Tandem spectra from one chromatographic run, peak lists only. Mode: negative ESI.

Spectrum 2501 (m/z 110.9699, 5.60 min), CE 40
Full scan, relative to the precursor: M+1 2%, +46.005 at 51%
50.6395 38
54.6389 37
66.3644 33
66.9700 39
71.6245 39
74.0152 38
110.9700 100

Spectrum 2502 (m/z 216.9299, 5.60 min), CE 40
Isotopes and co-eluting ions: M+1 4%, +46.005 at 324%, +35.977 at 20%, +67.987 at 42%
51.9137 9
54.9046 9
65.9094 11
78.9585 10
88.9880 20
90.9715 62
99.1381 11
144.9456 100

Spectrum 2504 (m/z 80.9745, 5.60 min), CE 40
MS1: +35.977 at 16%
54.1463 88
69.5199 94
70.7015 100

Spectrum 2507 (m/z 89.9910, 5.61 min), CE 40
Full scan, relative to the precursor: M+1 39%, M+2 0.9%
60.9924 100
61.9958 4
89.9911 5

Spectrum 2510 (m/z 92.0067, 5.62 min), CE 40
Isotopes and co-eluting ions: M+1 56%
60.9925 14
62.9967 93
65.0138 100
72.9926 21

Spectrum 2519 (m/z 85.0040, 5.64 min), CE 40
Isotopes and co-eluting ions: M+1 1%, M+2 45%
57.9928 6
85.0039 100

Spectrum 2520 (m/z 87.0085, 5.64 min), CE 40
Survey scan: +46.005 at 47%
52.3787 7
87.0083 100

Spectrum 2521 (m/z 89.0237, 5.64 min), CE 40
60.9924 100

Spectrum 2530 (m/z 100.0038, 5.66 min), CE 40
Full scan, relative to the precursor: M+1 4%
72.9925 100
100.0038 7

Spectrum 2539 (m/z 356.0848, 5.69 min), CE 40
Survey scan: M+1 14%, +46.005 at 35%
60.9924 23
88.9876 100

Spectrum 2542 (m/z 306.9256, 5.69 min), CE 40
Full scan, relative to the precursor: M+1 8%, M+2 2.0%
90.9710 35
144.9456 100
216.9304 13

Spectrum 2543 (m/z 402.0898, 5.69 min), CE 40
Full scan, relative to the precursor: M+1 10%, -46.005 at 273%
60.9924 20
88.9876 100
114.9444 5
146.9734 4
232.2713 5
344.2936 5

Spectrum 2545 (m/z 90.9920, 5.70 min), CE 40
60.9924 92
61.9958 34
62.9967 100
72.9925 15
89.0079 14
90.9921 93

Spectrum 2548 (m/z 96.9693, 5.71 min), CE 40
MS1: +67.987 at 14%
78.9585 100
96.9694 18

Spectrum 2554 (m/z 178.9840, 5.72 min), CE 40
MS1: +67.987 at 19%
60.9925 25
88.9877 100
90.9977 11
96.9885 8
122.9596 6
134.9679 15
134.9883 7

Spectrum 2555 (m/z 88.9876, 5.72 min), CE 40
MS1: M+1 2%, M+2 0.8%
60.9925 100
88.9876 66

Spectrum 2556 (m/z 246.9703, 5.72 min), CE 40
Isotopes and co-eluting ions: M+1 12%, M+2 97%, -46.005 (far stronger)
74.7275 21
94.6002 22
116.9831 100
138.9653 27
186.9938 24
210.5231 21

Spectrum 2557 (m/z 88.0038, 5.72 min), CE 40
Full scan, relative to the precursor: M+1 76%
60.9924 100

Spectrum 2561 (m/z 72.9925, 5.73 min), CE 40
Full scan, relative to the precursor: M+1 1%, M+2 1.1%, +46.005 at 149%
58.5689 1
60.3054 1
72.9926 100

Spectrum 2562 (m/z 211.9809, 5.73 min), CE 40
58.9629 17
60.8501 19
69.7191 18
72.3200 19
72.9928 100
79.6126 18
89.5165 16
98.5115 21
112.4823 17
191.3116 20

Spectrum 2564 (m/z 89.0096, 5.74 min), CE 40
60.9924 100

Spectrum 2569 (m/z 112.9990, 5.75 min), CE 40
68.9952 100

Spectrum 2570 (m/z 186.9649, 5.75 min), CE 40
60.9926 26
68.0958 4
88.9877 100
132.9186 7

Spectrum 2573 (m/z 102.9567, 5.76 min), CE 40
59.0131 100

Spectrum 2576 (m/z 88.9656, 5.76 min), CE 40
60.9925 100

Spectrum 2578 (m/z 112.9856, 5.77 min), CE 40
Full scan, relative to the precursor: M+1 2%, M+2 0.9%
68.9952 100
112.9858 4

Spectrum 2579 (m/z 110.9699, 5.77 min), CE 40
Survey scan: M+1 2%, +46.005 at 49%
53.5860 46
54.8064 52
56.7540 50
59.1406 59
65.9979 68
71.4208 54
93.8071 70
99.2204 60
110.9700 100

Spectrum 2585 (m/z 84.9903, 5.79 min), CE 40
57.9928 100

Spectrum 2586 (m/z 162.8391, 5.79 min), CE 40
72.9928 38
86.0190 12
97.9495 12
101.0260 11
118.9929 51
140.9665 11
162.8387 100

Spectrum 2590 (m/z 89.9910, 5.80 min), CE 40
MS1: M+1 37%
60.9924 100
61.9958 4
89.9911 5

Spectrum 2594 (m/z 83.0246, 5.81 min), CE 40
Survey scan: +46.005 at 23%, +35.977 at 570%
68.0010 2
83.0247 100

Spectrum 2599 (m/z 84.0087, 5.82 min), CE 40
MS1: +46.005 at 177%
82.9538 19
83.0246 100
84.0085 7
84.0281 9
84.0870 4

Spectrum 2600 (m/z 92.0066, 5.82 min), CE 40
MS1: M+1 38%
62.9968 16
65.0139 100
72.9926 4

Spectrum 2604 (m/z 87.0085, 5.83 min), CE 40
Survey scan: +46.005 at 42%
65.4991 5
87.0084 100

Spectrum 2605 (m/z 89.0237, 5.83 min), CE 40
60.9924 100

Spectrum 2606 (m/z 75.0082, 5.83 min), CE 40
57.5423 1
64.3877 1
72.9925 6
75.0083 100

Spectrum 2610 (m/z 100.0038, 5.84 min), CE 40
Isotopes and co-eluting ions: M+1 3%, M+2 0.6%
72.9925 100
100.0037 5

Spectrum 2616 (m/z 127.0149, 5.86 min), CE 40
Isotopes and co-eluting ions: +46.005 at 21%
51.8812 100
118.7207 98

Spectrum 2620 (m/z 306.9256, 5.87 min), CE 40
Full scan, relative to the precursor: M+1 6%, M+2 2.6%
90.9711 30
144.9456 100
216.9306 14

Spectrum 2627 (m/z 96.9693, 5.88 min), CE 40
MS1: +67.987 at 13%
78.9585 100
96.9691 17

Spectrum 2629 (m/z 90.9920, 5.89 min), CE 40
60.9924 78
61.9958 32
62.9968 100
63.9379 14
65.0141 18
90.9921 85

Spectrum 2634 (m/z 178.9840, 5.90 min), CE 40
60.9924 26
88.9875 100
90.9979 9
122.9590 7
134.9679 17
134.9877 11

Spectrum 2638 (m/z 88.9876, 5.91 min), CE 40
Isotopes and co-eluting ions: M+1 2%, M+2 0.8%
60.9924 100
88.9876 68

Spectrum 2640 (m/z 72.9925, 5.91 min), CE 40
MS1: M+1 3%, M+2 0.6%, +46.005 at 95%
72.9926 100

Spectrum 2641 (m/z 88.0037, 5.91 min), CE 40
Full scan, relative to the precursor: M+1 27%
60.9925 100
82.4064 5

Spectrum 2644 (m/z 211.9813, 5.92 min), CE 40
72.9927 100
78.0425 8
88.9876 12
100.0037 11

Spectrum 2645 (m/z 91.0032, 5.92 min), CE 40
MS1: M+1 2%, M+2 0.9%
60.9926 53
61.9959 29
62.9968 100
65.0139 30
72.9927 29

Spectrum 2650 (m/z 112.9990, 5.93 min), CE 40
68.9952 100

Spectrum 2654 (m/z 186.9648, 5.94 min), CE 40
60.9926 10
88.9877 100
98.0246 7
130.0280 5

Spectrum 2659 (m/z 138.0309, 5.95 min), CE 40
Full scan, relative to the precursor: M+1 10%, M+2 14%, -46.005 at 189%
60.9924 100
62.1496 65
64.2655 73
71.0241 67
74.6626 72
76.8524 68
82.8494 66
86.0651 67

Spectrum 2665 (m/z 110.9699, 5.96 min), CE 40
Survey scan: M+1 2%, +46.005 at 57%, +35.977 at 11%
54.7753 67
63.3891 72
63.6754 68
65.9982 100
68.0138 95
82.7577 85
83.5643 62
85.3367 65
101.3551 78

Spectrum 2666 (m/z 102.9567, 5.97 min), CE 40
59.0132 100

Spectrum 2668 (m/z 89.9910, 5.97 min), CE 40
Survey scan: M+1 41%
60.9924 100
61.9960 4
89.9911 6

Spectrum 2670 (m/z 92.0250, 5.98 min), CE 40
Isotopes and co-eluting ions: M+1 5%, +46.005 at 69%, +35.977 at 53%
62.9968 5
65.0139 100
92.0251 13

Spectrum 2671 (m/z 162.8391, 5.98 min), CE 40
88.9876 7
116.1426 5
118.9929 20
136.0046 4
138.0773 5
157.0752 4
162.8390 100

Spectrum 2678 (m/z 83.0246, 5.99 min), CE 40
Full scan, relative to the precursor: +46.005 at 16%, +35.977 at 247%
68.0010 1
83.0247 100

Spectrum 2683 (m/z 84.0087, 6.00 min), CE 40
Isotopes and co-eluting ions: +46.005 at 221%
57.9927 100

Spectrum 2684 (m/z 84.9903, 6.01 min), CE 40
57.9928 100

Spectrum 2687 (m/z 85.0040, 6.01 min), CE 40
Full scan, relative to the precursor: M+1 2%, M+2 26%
57.9928 6
85.0039 100

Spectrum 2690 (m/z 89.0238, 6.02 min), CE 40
60.9924 100

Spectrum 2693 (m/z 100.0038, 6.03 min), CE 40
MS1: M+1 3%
72.9925 100
100.0038 5

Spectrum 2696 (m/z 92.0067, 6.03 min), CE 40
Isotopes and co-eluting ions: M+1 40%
62.9967 6
65.0139 100
72.9927 4

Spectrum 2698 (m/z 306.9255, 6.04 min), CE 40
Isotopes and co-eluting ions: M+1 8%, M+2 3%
90.9711 32
144.9456 100
216.9308 14

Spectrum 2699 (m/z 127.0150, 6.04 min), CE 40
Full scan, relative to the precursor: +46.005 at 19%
57.0246 52
82.9461 66
127.0150 100

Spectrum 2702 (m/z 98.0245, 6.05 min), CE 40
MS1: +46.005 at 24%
78.9586 100
98.0244 12

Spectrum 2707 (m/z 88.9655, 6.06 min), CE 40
60.9924 100

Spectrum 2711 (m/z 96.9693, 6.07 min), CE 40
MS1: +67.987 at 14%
78.9585 100
96.9691 17

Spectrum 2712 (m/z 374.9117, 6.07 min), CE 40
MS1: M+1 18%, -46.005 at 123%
64.9992 50
144.9456 95
189.1041 45
238.9115 100

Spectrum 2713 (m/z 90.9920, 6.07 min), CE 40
60.9925 83
61.9958 22
62.9968 100
65.0140 36
72.9926 74
74.0182 16
90.9921 75

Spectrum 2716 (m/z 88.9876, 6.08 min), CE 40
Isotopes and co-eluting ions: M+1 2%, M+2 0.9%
60.9924 100
88.9876 67

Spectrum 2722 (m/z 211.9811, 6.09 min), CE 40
72.9927 100
88.9876 14
205.8900 11
206.1116 11

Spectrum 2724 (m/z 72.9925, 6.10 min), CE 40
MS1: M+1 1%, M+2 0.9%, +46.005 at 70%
72.9925 100

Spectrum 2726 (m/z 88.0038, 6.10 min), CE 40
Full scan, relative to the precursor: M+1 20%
60.9924 100
67.7216 4
73.0955 4
88.0034 6

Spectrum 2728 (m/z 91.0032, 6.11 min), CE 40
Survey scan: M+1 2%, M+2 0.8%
60.9926 44
61.9960 42
62.9968 100
65.0139 51
72.9926 35

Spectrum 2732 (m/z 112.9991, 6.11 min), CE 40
68.9952 100

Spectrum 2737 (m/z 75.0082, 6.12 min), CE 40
72.9925 4
75.0083 100

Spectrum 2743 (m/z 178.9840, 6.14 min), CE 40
59.0132 8
60.9925 28
88.9878 100
90.9978 13
134.9678 15
134.9883 12

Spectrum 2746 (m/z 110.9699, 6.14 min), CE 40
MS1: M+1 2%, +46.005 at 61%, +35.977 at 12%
65.9982 80
68.0136 100
76.0209 78
110.9698 75

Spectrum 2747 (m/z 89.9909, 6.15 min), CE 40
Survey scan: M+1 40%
60.9924 100
89.9912 5

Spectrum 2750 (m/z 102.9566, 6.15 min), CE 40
59.0132 100

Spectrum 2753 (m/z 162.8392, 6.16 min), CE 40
69.8810 3
100.9883 3
118.9928 21
162.8390 100

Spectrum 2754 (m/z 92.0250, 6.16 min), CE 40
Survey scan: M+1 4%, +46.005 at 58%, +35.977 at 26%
65.0139 100
92.0249 13

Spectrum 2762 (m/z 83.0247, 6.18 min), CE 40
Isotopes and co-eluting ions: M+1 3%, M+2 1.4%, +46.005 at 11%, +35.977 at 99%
68.0010 1
83.0247 100

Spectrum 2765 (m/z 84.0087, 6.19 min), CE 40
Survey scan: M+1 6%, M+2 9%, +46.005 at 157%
57.9925 100
84.0085 86

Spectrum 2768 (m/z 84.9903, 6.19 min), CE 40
57.9928 100

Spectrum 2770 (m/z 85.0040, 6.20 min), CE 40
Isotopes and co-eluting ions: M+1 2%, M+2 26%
57.9927 5
85.0039 100

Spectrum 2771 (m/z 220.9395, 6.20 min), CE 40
76.9695 27
79.9569 17
80.9648 10
81.9529 17
82.9607 10
124.0171 44
125.0200 19
139.0401 19
140.0438 11
148.9546 100

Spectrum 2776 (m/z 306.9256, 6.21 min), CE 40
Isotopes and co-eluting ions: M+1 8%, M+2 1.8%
90.9711 33
144.9457 100
216.9309 14

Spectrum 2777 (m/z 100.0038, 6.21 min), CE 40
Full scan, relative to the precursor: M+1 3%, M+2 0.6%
72.9925 100
100.0037 4

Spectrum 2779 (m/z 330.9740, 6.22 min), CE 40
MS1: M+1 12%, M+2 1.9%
79.9569 53
80.9649 29
102.9469 10
123.0089 100
124.0170 45
138.0325 65
139.0403 39
218.9969 56
240.9791 23

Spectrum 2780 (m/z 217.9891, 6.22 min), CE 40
79.9568 77
80.9647 35
123.0089 17
124.0169 100
139.0401 49

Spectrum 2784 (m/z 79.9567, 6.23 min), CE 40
61.9743 1
75.0996 1
79.9568 100

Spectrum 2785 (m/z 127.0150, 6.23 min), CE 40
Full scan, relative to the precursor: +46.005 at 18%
82.9458 65
83.0246 32
100.0401 34
101.0837 28
127.0150 100

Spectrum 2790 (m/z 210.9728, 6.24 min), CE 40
72.9928 17
138.9879 100
147.0453 22
164.0717 18

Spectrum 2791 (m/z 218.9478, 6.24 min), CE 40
79.9570 49
80.9649 31
123.0092 11
124.0169 100
139.0401 47

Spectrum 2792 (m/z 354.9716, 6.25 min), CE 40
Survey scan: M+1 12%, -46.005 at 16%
57.9627 7
60.9045 6
79.9568 42
80.9650 32
123.0093 11
124.0170 60
139.0399 62
170.9343 6
182.8738 7
218.9972 100

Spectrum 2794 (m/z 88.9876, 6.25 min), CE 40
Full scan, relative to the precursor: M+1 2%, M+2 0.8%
60.9925 100
88.9876 63

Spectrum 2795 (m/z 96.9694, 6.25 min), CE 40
78.9585 100
96.9691 18

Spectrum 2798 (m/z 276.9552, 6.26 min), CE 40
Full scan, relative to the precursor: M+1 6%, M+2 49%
79.9568 63
80.9649 57
88.9876 6
123.0093 6
124.0170 85
139.0399 73
147.0453 4
164.0716 8
218.9974 100

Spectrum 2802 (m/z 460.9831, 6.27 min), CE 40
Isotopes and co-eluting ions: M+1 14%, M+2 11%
79.9569 63
80.9649 54
123.0089 9
124.0169 73
139.0401 58
218.9970 100

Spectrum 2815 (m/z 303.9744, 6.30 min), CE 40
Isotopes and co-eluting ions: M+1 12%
79.9571 37
80.9650 30
124.0168 100
139.0402 59
146.9607 15
218.9970 90
248.0473 16

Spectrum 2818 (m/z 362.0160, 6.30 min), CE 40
146.9602 72
270.1040 66
278.9226 66
294.0291 100
302.1928 65
349.4043 69

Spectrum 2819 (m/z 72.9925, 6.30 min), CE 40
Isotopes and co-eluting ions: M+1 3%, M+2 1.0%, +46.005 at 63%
72.9926 100

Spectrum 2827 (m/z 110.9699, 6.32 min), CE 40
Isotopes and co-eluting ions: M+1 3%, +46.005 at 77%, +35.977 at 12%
65.9980 77
68.0136 99
78.9588 100

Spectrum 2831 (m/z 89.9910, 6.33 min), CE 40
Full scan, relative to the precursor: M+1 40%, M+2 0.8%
60.9924 100
61.9958 4
89.9911 5

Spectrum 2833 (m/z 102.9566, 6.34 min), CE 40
59.0132 100

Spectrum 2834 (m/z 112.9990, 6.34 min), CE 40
68.9952 100

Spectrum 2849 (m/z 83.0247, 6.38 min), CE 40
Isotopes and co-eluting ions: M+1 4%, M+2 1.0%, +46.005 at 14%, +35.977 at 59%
68.0008 2
83.0247 100

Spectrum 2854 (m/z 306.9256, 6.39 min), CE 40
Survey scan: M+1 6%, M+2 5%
90.9711 30
144.9456 100
216.9305 15

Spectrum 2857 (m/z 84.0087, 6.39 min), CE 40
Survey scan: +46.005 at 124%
57.9925 100
68.0011 79

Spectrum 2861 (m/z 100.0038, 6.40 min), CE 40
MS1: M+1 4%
72.9925 100
100.0037 6

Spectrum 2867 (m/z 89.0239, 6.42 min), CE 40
60.9924 100

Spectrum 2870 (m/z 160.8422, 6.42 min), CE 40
73.0290 6
89.0241 100
160.8424 38

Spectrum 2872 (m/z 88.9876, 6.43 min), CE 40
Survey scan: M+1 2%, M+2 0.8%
60.9924 100
88.9876 67

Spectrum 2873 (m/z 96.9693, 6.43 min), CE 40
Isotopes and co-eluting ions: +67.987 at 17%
78.9585 100
96.9691 17

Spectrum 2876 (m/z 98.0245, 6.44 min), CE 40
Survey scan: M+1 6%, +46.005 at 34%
78.9587 100
98.0247 15

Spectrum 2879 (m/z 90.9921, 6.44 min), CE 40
56.9068 22
60.9925 98
62.9967 45
65.0139 100
72.9925 50
90.9922 84

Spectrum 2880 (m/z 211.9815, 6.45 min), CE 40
53.5785 11
72.3751 14
72.9928 100
88.9877 13
100.0037 14
121.1735 12

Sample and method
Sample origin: Canis lupus familiaris
Acquired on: Thermo Q Exactive Orbitrap
Study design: Serum metabolomes of diabetic dogs were compared with breed-matched healthy control dogs to test whether they resemble human type 1 diabetes. Untargeted LC-MS was run in positive and negative ion modes.
Material: serum
Sample: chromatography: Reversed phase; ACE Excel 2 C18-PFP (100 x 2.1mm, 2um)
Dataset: Canine Diabetes - Preliminary Evaluation of Testing Methods
